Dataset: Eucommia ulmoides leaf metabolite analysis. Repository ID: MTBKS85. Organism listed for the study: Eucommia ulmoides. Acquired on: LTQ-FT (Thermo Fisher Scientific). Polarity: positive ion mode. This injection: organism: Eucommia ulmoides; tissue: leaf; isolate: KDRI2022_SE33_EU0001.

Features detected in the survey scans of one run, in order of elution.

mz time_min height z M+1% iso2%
380.032 48.38 1.5e4 - - -
905.468 48.45 2.9e4 1 45 15
900.514 48.45 2.2e4 1 37 11
780.460 48.49 3.9e4 - - -
836.517 48.49 2.9e4 1 49 -
235.181 48.49 2.8e4 - - -
905.435 48.49 2.6e4 1 49 16
900.479 48.49 2.5e4 1 48 12
775.504 48.49 2.4e4 - - -
841.425 48.49 2.4e4 1 47 10
841.455 48.49 2.3e4 1 63 -
559.400 48.49 2.1e4 1 25 -
840.531 48.56 4.2e4 1 69 -
845.487 48.56 3.8e4 1 67 -
845.455 48.56 3.8e4 1 58 10
787.500 48.56 2.8e4 1 48 25
854.528 48.60 5.0e4 1 58 -
840.501 48.60 4.0e4 1 60 9
859.434 48.60 3.6e4 1 54 9
859.466 48.60 2.4e4 1 67 21
769.490 48.60 1.8e4 1 52 -
774.501 48.63 6.1e4 - - -
790.496 48.63 1.5e4 - - -
795.452 48.67 2.4e4 1 27 -
745.414 48.70 4.7e4 - - -
779.441 48.70 2.5e4 1 30 -
779.416 48.70 2.0e4 1 50 -
841.426 48.87 2.5e4 1 53 -
746.418 48.87 2.4e4 - - -
836.518 48.87 2.0e4 1 46 -
829.463 48.90 5.5e4 1 46 12
609.452 48.90 4.9e4 1 36 9
740.459 48.90 2.9e4 1 48 12
841.455 48.90 2.7e4 1 51 -
824.508 48.90 2.5e4 1 44 8
771.465 48.90 1.8e4 1 39 12
414.742 48.90 1.6e4 2 45 -
829.492 48.93 5.2e4 1 44 12
824.538 48.93 2.7e4 1 35 -
1002.601 48.99 5.4e4 1 58 -
1007.557 48.99 5.2e4 1 56 21
857.468 48.99 2.5e4 1 43 -
843.512 49.11 2.2e4 1 41 -
421.744 49.11 1.5e4 2 30 -
843.471 49.14 6.8e4 1 36 -
235.181 49.14 4.1e4 - - -
838.485 49.14 3.1e4 1 43 10
838.516 49.14 2.5e4 1 44 15
421.731 49.14 2.5e4 - - -
859.462 49.14 1.8e4 1 56 -
421.740 49.14 1.5e4 2 29 -
309.999 49.18 2.7e4 - - -
982.632 49.18 1.7e4 1 67 20
235.181 49.31 4.0e4 - - -
376.038 49.35 4.6e4 - - -
691.404 49.35 4.1e4 1 32 7
791.457 49.35 2.6e4 1 40 13
1123.647 49.35 2.4e4 1 66 -
991.562 49.39 7.9e4 1 56 21
861.499 49.39 2.1e4 1 46 -
991.496 49.39 1.7e4 1 53 23
986.543 49.39 1.6e4 1 61 23
914.570 49.39 1.4e4 1 46 -
919.526 49.39 1.3e4 1 50 -
986.581 49.43 1.4e4 - - -
235.181 49.47 3.3e4 - - -
309.999 49.50 2.5e4 - - -
827.516 49.50 2.0e4 1 58 10
827.447 49.53 7.1e4 1 51 15
827.477 49.53 6.7e4 1 60 19
787.500 49.53 3.8e4 1 48 19
822.521 49.53 3.0e4 1 63 23
625.447 49.53 2.9e4 1 45 -
822.493 49.53 2.8e4 1 50 15
413.734 49.53 1.5e4 2 67 -
841.455 49.56 4.1e4 1 47 -
841.426 49.59 3.4e4 1 48 -
836.518 49.59 2.3e4 1 48 -
754.437 49.71 1.8e4 1 47 14
754.461 49.71 1.7e4 1 52 18
754.475 49.74 7.5e4 1 56 12
235.181 49.74 4.6e4 - - -
511.209 49.74 2.8e4 1 49 -
378.035 49.78 3.8e4 - - -
527.184 49.78 1.7e4 1 24 -
380.033 49.78 1.4e4 1 25 -
235.181 49.81 4.2e4 - - -
759.392 49.81 2.9e4 1 47 12
759.416 49.81 2.8e4 1 51 8
613.372 49.93 2.1e4 - - -
311.995 50.06 3.5e4 - - -
307.994 50.06 3.3e4 - - -
540.613 50.06 2.9e4 3 76 -
307.998 50.06 2.7e4 - - -
309.991 50.06 2.5e4 1 12 39
309.995 50.06 1.5e4 - - -
610.276 50.19 2.3e4 - - -
309.998 50.25 2.1e4 - - -
609.272 50.29 7.6e4 - - -
304.641 50.29 3.6e4 - - -
625.277 50.29 2.0e4 1 24 -
811.923 50.33 3.7e4 - - -
304.634 50.33 2.0e4 - - -
405.447 50.37 1.4e4 - - -
810.401 50.48 7.1e4 2 92 -
610.275 50.48 2.9e4 - - -
397.213 50.51 1.8e4 1 16 -
826.411 50.79 1.5e4 2 72 -
818.414 50.79 1.5e4 2 77 -
397.212 50.87 1.8e4 - - -
304.634 50.87 1.6e4 - - -
821.911 50.94 3.2e4 1 13 -
829.392 50.94 2.0e4 - - -
405.212 50.94 1.8e4 - - -
304.642 51.05 6.8e4 2 19 -
611.289 51.05 5.1e4 - - -
821.409 51.05 3.5e4 1 43 5
610.276 51.05 3.2e4 - - -
304.645 51.05 2.1e4 2 63 -
203.097 51.05 1.6e4 - - -
308.001 51.05 1.6e4 - - -
405.461 51.05 1.6e4 - - -
304.638 51.05 1.5e4 - - -
405.196 51.13 1.4e4 - - -
829.892 51.47 1.5e4 - - -
810.373 51.51 7.0e4 2 92 -
1101.699 51.51 6.4e4 1 68 26
304.641 51.51 2.6e4 - - -
397.213 51.51 2.2e4 1 17 -
304.634 51.51 2.0e4 2 58 -
405.196 51.51 1.4e4 - - -
308.001 51.65 1.4e4 - - -
397.213 51.77 1.9e4 - - -
811.403 51.83 2.9e4 - - -
607.266 52.11 2.6e4 1 31 -
304.641 52.19 2.6e4 2 32 -
397.213 52.19 2.0e4 1 18 -
610.276 52.40 2.7e4 - - -
304.641 52.47 2.4e4 - - -
607.266 52.59 2.2e4 - - -
397.212 52.78 1.6e4 1 21 -
405.196 52.82 1.4e4 2 35 -
810.418 56.34 4.6e4 2 86 -
